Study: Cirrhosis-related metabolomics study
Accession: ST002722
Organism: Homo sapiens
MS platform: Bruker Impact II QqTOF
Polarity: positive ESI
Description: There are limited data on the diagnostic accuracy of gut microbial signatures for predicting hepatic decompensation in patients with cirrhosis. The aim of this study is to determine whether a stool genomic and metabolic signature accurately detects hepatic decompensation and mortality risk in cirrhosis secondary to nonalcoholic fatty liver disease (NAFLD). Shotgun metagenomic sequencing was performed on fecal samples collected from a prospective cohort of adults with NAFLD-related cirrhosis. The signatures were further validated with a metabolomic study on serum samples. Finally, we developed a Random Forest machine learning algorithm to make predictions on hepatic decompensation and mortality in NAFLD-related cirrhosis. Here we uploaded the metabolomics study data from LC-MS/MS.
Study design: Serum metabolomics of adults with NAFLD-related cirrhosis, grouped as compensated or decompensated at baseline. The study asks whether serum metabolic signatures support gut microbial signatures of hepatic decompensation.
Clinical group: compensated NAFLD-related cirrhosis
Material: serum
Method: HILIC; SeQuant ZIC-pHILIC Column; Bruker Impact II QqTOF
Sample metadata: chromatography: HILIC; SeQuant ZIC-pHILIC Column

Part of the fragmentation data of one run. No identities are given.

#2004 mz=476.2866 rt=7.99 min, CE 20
strong (>30%): 287.2368 361.2733 173.0222 98.9839 269.2251 459.2520 363.2873 441.2443
medium (5-30%): 203.1813 155.0103 189.1642 288.2410

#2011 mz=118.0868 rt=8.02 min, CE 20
strong (>30%): 118.0870

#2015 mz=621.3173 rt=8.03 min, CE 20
strong (>30%): 417.2408 337.2729 187.0716 339.2863 419.2543 155.0105 435.2526

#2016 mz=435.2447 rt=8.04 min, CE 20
strong (>30%): 337.2716

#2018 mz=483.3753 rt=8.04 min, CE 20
strong (>30%): 104.1074
medium (5-30%): 184.0726

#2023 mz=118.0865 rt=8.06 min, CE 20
strong (>30%): 118.0868

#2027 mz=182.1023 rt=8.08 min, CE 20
strong (>30%): 69.0343

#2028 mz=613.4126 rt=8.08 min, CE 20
strong (>30%): 496.3390 497.3418
medium (5-30%): 104.1076

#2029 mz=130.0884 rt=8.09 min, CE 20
strong (>30%): 84.0442 84.0814

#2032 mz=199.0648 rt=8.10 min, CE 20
strong (>30%): 144.1027

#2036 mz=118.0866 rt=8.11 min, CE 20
strong (>30%): 118.0867

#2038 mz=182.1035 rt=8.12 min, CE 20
strong (>30%): 69.0335
